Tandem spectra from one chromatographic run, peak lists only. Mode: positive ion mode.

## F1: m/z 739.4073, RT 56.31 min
265.169:8
303.305:5
339.965:17
347.335:28
365.345:100
378.267:9
379.243:8
475.293:5
598.509:6
603.562:13
683.619:4
721.685:11
722.386:46

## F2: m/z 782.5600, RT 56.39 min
184.022:30
363.280:5
391.305:6
392.280:14
420.324:27
599.533:16
602.633:8
641.614:18
723.538:100
764.643:7

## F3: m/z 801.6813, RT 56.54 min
183.994:100
184.982:14
603.538:7
661.613:7
759.536:7
784.699:16

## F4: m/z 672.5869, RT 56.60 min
311.281:8
399.377:5
427.253:8
509.513:15
523.495:12
537.461:7
602.547:5
616.479:7
636.496:6
637.574:6
642.584:12
654.523:100
655.518:65
656.787:6

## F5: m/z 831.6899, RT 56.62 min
184.018:100
668.811:4
669.685:24
772.547:5
773.540:5
813.727:36

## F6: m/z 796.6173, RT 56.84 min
183.976:100
459.302:9
523.466:9
551.581:4
613.621:4
616.583:23
634.613:12
655.580:63
737.531:83
738.493:5
753.532:7
778.613:5
779.518:6

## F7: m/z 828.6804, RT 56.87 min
183.996:100
629.636:16
666.589:4
687.650:5
769.551:4
810.708:25

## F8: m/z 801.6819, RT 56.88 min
184.006:100
660.616:10
783.692:18

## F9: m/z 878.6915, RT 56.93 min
183.996:100
577.526:6
579.541:6
592.403:4
605.574:4
737.668:8

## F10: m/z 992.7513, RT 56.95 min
608.407:5
635.683:5
650.706:4
668.767:100
669.808:6
691.773:6
830.758:58
856.656:16
910.735:6
932.661:7
974.831:14
975.816:20

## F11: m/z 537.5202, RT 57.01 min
99.071:8
113.051:8
123.019:5
127.061:13
137.082:5
141.071:18
155.087:22
169.086:17
183.129:10
225.162:42
239.152:14
257.203:5
263.251:25
281.228:100
282.075:7
297.239:30
309.221:5
504.118:15
518.885:5
520.054:53

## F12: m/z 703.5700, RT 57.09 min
184.033:100
364.232:16
365.243:14
685.566:20

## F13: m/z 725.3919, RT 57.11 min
333.329:15
339.983:14
351.337:71
361.259:25
362.284:24
364.270:100
365.271:82
601.558:8
627.557:8
666.537:55
669.536:24
682.543:8
706.870:5
707.653:57
708.437:37

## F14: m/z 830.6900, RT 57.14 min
184.001:100
184.986:20
185.956:5
446.389:4
631.627:5
645.704:5
650.701:8
668.670:18
689.644:22
771.525:12
787.590:21
788.579:7
812.697:79
830.692:5

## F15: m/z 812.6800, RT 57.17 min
620.659:5
627.569:14
630.692:19
631.682:63
632.642:100
633.631:7
634.663:10
648.646:7
649.672:29
650.648:43

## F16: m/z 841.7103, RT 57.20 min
183.997:100
656.572:14
717.632:5
823.723:29

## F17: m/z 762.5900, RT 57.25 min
184.014:100
185.018:19
186.019:7
577.544:13
621.628:9

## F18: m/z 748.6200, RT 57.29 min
184.007:100
185.008:6
364.229:31
385.249:12
607.580:16
730.515:6

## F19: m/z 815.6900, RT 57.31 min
184.008:100
184.990:6
630.583:17
674.632:4
797.742:13

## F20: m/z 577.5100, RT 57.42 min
123.141:4
135.045:8
137.058:6
149.141:7
151.065:8
163.054:6
165.068:4
219.141:4
221.169:4
237.156:8
239.171:49
247.212:23
265.213:100
267.234:5
313.255:7
321.255:29
341.291:6
503.501:19
521.435:9
559.474:14
569.049:11

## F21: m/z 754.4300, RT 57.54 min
339.990:18
340.979:6
361.339:13
362.360:37
363.277:9
364.249:5
379.386:35
380.375:100
392.282:37
393.271:12
394.311:6
613.589:18
695.501:20
710.543:4
711.539:9
735.771:5
736.774:19
737.415:44

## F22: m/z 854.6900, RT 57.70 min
183.987:100
184.956:6
655.570:17
713.633:20
794.626:10
795.623:9

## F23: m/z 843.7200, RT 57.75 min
184.027:100
185.006:23
186.004:7
459.219:10
505.268:19
658.660:5
758.449:5
784.580:8
785.619:9
825.724:40
826.482:5
843.732:6

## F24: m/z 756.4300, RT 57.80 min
184.040:12
339.871:7
341.980:19
343.016:6
361.413:10
362.415:33
363.364:9
364.421:13
379.420:42
380.378:100
381.372:31
382.430:26
390.359:11
392.345:10
393.417:5
418.302:7
420.252:5
615.587:7
697.520:29
713.695:6
738.707:26
739.398:71
740.013:5

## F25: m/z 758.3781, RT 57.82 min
184.004:100
280.966:4
339.241:10
364.212:29
367.294:17
390.273:4
392.261:67
395.319:11
420.292:56
503.091:4
617.605:5
740.596:22

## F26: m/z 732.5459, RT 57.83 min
184.056:100
341.289:16
364.238:9
392.293:68
393.305:5
420.341:13
591.602:13
714.612:15

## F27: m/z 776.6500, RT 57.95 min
183.994:100
185.012:8
385.263:20
387.350:5
390.241:12
392.268:51
577.528:14
591.568:24
635.597:8
758.570:11

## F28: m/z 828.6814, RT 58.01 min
184.012:62
629.580:10
687.658:100
810.673:6

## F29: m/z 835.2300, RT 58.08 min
183.997:32
266.931:12
267.945:7
268.939:8
280.983:30
281.990:21
282.983:21
355.042:92
356.019:99
357.021:100
358.010:53
429.076:8
430.063:13
431.067:12
432.064:11
448.319:15
474.350:42
475.361:12
503.093:9
504.068:14
505.089:18
506.104:21
580.149:9
649.544:8
747.487:17
776.580:28
816.785:9
817.975:19

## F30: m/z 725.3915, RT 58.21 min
333.339:17
339.978:12
351.325:72
361.245:25
362.259:33
364.240:100
365.242:86
601.553:7
627.562:7
666.538:57
669.588:8
681.625:5
682.533:6
707.543:46
708.371:39

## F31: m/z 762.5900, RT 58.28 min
184.023:100
185.027:21
186.009:8
577.541:29
621.590:5

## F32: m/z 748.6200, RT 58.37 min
184.012:100
184.994:7
364.232:54
385.254:22
390.259:4
607.568:21
730.520:11

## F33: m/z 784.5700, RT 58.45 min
184.045:100
390.297:17
392.288:36
393.325:14
395.325:4
420.334:6
446.360:13
448.422:8
599.555:6
601.552:5
643.633:9
724.574:11
725.542:42
766.633:11

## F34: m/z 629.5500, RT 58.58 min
262.164:5
264.253:10
267.145:5
271.218:11
289.189:9
327.250:4
341.270:100
342.274:46
343.270:26
345.267:24
573.540:4
611.469:7
612.624:12

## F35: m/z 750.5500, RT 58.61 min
184.018:16
185.031:4
359.254:6
361.269:14
364.239:100
365.190:8
387.281:47
390.256:65
392.279:23
609.549:13
732.573:29

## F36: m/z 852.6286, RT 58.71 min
183.990:5
711.638:100

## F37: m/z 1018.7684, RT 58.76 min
290.107:9
377.958:11
393.206:15
603.681:13
626.610:11
627.623:9
630.852:11
673.057:14
676.802:14
691.884:10
746.758:22
778.347:14
826.877:11
866.795:12
882.727:72
901.931:19
931.291:10
933.424:100
934.224:19
934.919:8
958.553:14
970.173:10
973.687:11
975.176:11
983.742:9
1000.723:71
1001.920:27
1007.786:35

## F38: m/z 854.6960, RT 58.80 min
184.009:52
655.613:11
711.649:5
712.668:10
713.657:100
794.698:9
795.625:15
796.576:5

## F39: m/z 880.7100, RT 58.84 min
184.013:100
184.993:6
579.673:14
592.566:6
607.590:8
621.544:13
738.785:4
739.672:42
793.511:10
794.634:5
821.659:7
862.566:6
863.619:10

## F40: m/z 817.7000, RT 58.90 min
184.001:100
184.987:22
186.010:7
798.700:9
799.714:23

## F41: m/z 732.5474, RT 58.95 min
184.001:100
392.271:13
591.574:11
714.466:5

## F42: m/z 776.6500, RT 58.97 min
184.004:100
184.980:5
385.236:12
390.247:8
392.274:31
577.524:12
591.532:15
635.607:10
758.615:8

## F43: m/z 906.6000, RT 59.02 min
184.028:77
283.238:11
576.539:11
605.604:25
606.486:21
607.783:18
646.572:69
647.525:15
648.596:15
664.490:19
669.596:10
697.751:14
723.687:12
747.743:13
761.681:18
770.723:100
782.559:22
795.629:18
804.725:12
805.598:20
819.655:41
821.646:64
824.788:46
838.812:10
846.656:13
847.713:26
888.630:14
890.021:39

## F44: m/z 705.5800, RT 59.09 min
184.012:100
184.951:8
579.378:31
687.607:12

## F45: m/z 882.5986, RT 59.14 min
184.037:98
185.044:12
282.987:40
287.040:12
306.025:10
581.565:16
599.649:13
600.613:16
609.674:13
621.599:36
622.590:100
623.560:29
683.739:13
697.585:15
699.628:11
741.784:19
780.646:10
781.689:14
795.619:83
796.605:18
797.695:30
823.632:70
826.679:14
839.615:61
847.348:77
864.390:25
865.536:50
873.351:12

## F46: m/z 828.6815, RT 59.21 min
183.981:56
629.552:16
687.636:100
810.666:4

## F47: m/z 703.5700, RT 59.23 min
184.016:100
364.237:13
365.228:11
685.578:20

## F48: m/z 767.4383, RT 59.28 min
183.989:37
184.975:6
339.944:14
375.366:35
393.337:99
526.381:4
605.566:6
625.571:10
626.554:100
627.549:6
643.735:4
707.522:21
708.500:22
711.569:8
724.586:5
749.769:15
750.435:36

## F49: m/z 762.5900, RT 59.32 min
184.012:100
184.994:22
186.029:9
577.526:28

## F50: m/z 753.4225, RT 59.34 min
339.972:17
361.303:53
362.251:23
364.301:15
365.263:11
379.366:100
389.235:5
390.303:8
391.299:5
392.275:84
393.277:71
612.589:15
694.569:4
697.550:7
709.543:9
710.566:8
734.646:6
735.739:45
736.450:28

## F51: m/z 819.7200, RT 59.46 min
184.012:100
184.995:28
185.990:9
463.295:7
634.617:11
801.737:15

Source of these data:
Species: Homo sapiens
MS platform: LTQ Orbitrap Velos
Preparation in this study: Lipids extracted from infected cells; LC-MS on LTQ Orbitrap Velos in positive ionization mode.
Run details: strain: 2B4; treatment: icSARS-CoV infection; method: lipidomics, positive ionization, LTQ Orbitrap Velos; material: cells; time: 0 h post-infection; dose: MOI 5
Dataset: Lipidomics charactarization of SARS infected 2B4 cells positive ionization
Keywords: proteomics
Accession: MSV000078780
